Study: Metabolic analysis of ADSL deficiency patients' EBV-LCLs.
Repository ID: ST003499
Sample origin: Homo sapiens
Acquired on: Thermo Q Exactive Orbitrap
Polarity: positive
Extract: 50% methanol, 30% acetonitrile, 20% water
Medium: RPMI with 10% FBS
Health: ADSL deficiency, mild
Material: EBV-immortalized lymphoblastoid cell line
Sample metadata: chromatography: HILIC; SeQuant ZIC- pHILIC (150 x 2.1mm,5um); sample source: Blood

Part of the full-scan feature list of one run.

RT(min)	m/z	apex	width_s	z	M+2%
7.55	168.123	1.7e5	16	-	-
7.55	164.067	1.6e5	8	-	-
7.55	151.087	1.4e5	4	-	-
7.55	155.107	1.3e5	22	-	-
7.55	172.133	1.2e5	13	-	-
7.57	163.110	9.3e5	24	-	-
7.57	162.092	6.9e5	18	-	-
7.57	185.129	1.7e5	9	-	-
7.57	296.051	1.3e5	9	-	-
7.57	107.070	1.2e5	11	-	-
7.59	162.172	1.2e5	8	-	-
7.61	162.139	2.3e5	22	-	-
7.61	203.015	9.9e4	14	-	-
7.61	224.997	7.5e4	11	-	-
7.63	162.104	8.0e5	30	-	-
7.63	162.057	4.5e5	18	-	-
7.63	161.092	2.3e5	20	-	-
7.63	248.170	2.2e5	145	-	-
7.63	165.120	1.3e5	14	-	-
7.63	231.143	1.1e5	15	-	-
7.63	512.416	1.1e5	55	-	-
7.63	237.911	9.3e4	35	-	-
7.63	279.101	8.9e4	11	-	-
7.63	401.247	8.9e4	16	-	-
7.65	162.135	5.0e5	9	-	-
7.65	162.099	2.1e5	25	-	-
7.65	167.082	1.4e5	51	-	-
7.65	283.175	1.0e5	50	-	-
7.65	124.076	9.3e4	9	-	-
7.72	452.394	2.4e5	158	-	-
7.72	139.050	1.5e5	10	-	-
7.72	166.111	9.5e4	32	-	-
7.72	165.102	9.4e4	52	-	-
7.72	546.487	9.2e4	25	-	-
7.72	145.979	8.2e4	8	-	-
7.74	105.042	3.1e5	28	-	-
7.74	295.166	1.7e5	101	-	-
7.74	103.087	1.4e5	13	-	-
7.74	120.102	1.3e5	6	-	-
7.74	780.633	1.0e5	6	-	-
7.74	220.182	9.4e4	75	-	-
7.74	169.133	9.2e4	27	-	-
7.76	81.045	8.1e5	130	-	-
7.76	136.062	5.8e5	178	-	-
7.76	98.984	3.0e5	15	-	-
7.76	211.144	1.5e5	44	-	-
7.76	128.107	1.3e5	14	-	-
7.76	112.051	1.3e5	8	-	-
7.76	197.117	1.2e5	6	-	-
7.76	140.070	8.9e4	5	-	-
7.76	188.958	8.9e4	11	-	-
7.76	168.113	8.8e4	5	-	-
7.76	225.148	8.7e4	36	-	-
7.76	188.128	8.6e4	24	-	-
7.76	146.099	8.3e4	11	-	-
7.76	242.139	7.7e4	34	-	-
7.76	183.078	7.2e4	10	-	-
7.78	309.204	1.2e5	39	-	-
7.80	172.097	2.6e5	169	-	-
7.80	126.074	2.4e5	178	-	-
7.80	215.125	2.2e5	27	-	-
7.80	139.050	1.4e5	8	-	-
7.80	229.141	1.2e5	29	-	-
7.80	537.166	1.1e5	6	-	-
7.80	158.173	8.7e4	32	-	-
7.80	100.039	8.0e4	44	-	-
7.80	133.076	7.7e4	29	-	-
7.82	147.115	1.6e5	16	-	-
7.82	277.089	1.6e5	16	-	-
7.84	237.123	8.6e4	42	-	-
7.84	483.408	8.4e4	20	-	-
7.84	146.166	7.4e4	17	-	-
7.84	171.104	7.4e4	10	-	-
7.87	288.225	1.2e5	92	-	-
7.87	143.107	7.3e4	17	-	-
7.89	126.055	4.4e5	42	-	-
7.89	332.185	2.9e5	179	-	-
7.89	257.149	2.7e5	109	-	-
7.89	250.988	1.3e5	89	-	-
7.89	142.123	1.1e5	77	-	-
7.89	146.135	1.1e5	6	-	-
7.89	214.107	9.7e4	9	-	-
7.89	117.091	9.6e4	29	-	-
7.89	223.169	8.7e4	15	-	-
7.89	116.107	8.3e4	18	-	-
7.89	252.928	7.2e4	6	-	-
7.91	276.196	2.2e5	119	-	-
7.91	146.113	2.0e5	6	-	-
7.91	611.184	1.1e5	18	-	-
7.91	540.446	8.7e4	38	-	-
7.93	350.326	2.1e5	155	-	-
7.93	210.113	1.0e5	15	-	-
7.93	214.117	9.2e4	29	-	-
7.93	178.107	9.2e4	14	-	-
7.93	87.044	8.0e4	18	-	-
7.93	181.097	7.6e4	13	-	-
7.93	154.044	7.2e4	58	-	-
7.95	98.984	3.1e5	19	-	-
7.95	313.176	2.9e5	123	-	-
7.95	383.217	1.5e5	121	-	-
7.95	170.118	1.3e5	120	-	-
7.95	250.010	1.2e5	19	-	-
7.95	183.102	1.1e5	34	-	-
7.95	140.071	9.9e4	27	-	-
7.95	130.123	7.3e4	27	-	-
7.97	188.035	4.9e5	20	-	-
7.97	240.142	3.7e5	173	-	-
7.97	168.049	2.4e5	23	-	-
7.97	273.167	2.0e5	25	-	-
7.97	185.092	1.6e5	75	-	-
7.97	239.089	1.2e5	72	-	-
7.97	102.055	1.1e5	28	-	-
7.97	439.382	1.1e5	18	-	-
7.97	200.201	9.4e4	15	-	-
7.97	115.095	9.3e4	43	-	-
7.97	395.356	8.4e4	14	-	-
7.97	223.096	7.8e4	36	-	-
7.97	288.144	7.5e4	11	-	-
7.97	184.133	7.5e4	37	-	-
7.97	203.139	7.2e4	39	-	-
7.99	101.068	7.8e4	79	-	-
7.99	520.332	7.5e4	38	-	-
8.01	210.017	1.8e5	20	-	-
8.03	191.128	1.2e5	47	-	-
8.03	158.097	9.7e4	60	-	-
8.06	167.057	3.2e5	18	-	-
8.06	283.175	9.1e4	28	-	-
8.06	179.128	8.6e4	74	-	-
8.06	98.060	7.5e4	18	-	-
8.06	140.082	7.5e4	22	-	-
8.08	149.027	2.7e5	19	-	-
8.08	177.055	1.1e5	94	-	-
8.08	365.207	8.9e4	37	-	-
8.08	206.102	8.1e4	39	-	-
8.08	151.087	8.0e4	16	-	-
8.10	127.087	2.9e5	168	-	-
8.10	247.079	1.8e5	17	-	-
8.10	139.050	1.6e5	23	-	-
8.10	247.129	1.6e5	36	-	-
8.10	218.110	8.7e4	60	-	-
8.10	168.113	8.6e4	16	-	-
8.14	212.063	1.2e5	12	-	-
8.16	171.120	8.7e4	22	-	-
8.16	212.080	8.6e4	11	-	-
8.18	88.112	1.7e5	144	-	-
8.18	167.095	7.9e4	10	-	-
8.18	273.134	7.5e4	36	-	-
8.18	570.457	7.3e4	13	-	-
8.20	102.128	3.9e5	50	-	-
8.20	394.289	7.5e4	11	-	-
8.20	201.087	7.2e4	23	-	-
8.22	242.158	1.0e5	53	-	-
8.22	153.066	9.1e4	86	-	-
8.22	126.091	9.1e4	46	-	-
8.22	224.186	7.6e4	25	-	-
8.25	247.058	9.2e5	17	-	-
8.25	100.076	5.5e5	198	-	-
8.25	172.121	4.4e5	6	-	-
8.25	149.023	3.0e5	174	-	-
8.25	332.005	1.7e5	113	-	-
8.25	391.284	1.6e5	109	-	-
8.25	269.040	1.4e5	16	-	-
8.25	291.022	1.1e5	18	-	-
8.25	342.202	9.7e4	75	-	-
8.25	173.081	9.6e4	13	-	-
8.25	269.111	9.4e4	62	-	-
8.25	314.160	7.6e4	15	-	-
8.27	246.133	1.1e5	18	-	-
8.27	238.165	8.2e4	33	-	-
8.29	197.090	3.2e5	18	-	-
8.29	280.165	1.3e5	48	-	-
8.31	228.123	1.7e5	137	-	-
8.31	156.102	1.6e5	70	-	-
8.31	149.117	1.3e5	42	-	-
8.31	212.033	1.2e5	58	-	-
8.33	611.185	7.8e4	18	-	-
8.35	406.203	1.1e5	65	-	-
8.39	343.234	1.9e5	24	-	-
8.42	98.071	7.7e4	28	-	-
8.44	132.066	2.1e5	20	-	-
8.44	268.154	9.6e4	77	-	-
8.44	248.150	8.2e4	52	-	-
8.44	338.161	7.7e4	55	-	-
8.46	140.071	9.4e4	11	-	-
8.46	158.118	7.9e4	49	-	-
8.46	158.173	7.3e4	32	-	-
8.48	256.059	1.6e5	101	-	-
8.48	181.122	7.6e4	77	-	-
8.50	126.055	3.5e5	18	-	-
8.52	159.076	2.1e5	22	-	-
8.52	274.910	1.6e5	76	-	-
8.52	125.084	1.5e5	49	-	-
8.52	151.033	1.5e5	96	-	-
8.52	112.076	1.2e5	36	-	-
8.52	228.269	1.1e5	121	-	-
8.52	169.134	9.5e4	46	-	-
8.52	242.139	8.1e4	10	-	-
8.54	416.212	7.3e4	14	-	-
8.56	113.071	9.4e4	47	-	-
8.56	244.079	8.0e4	66	-	-
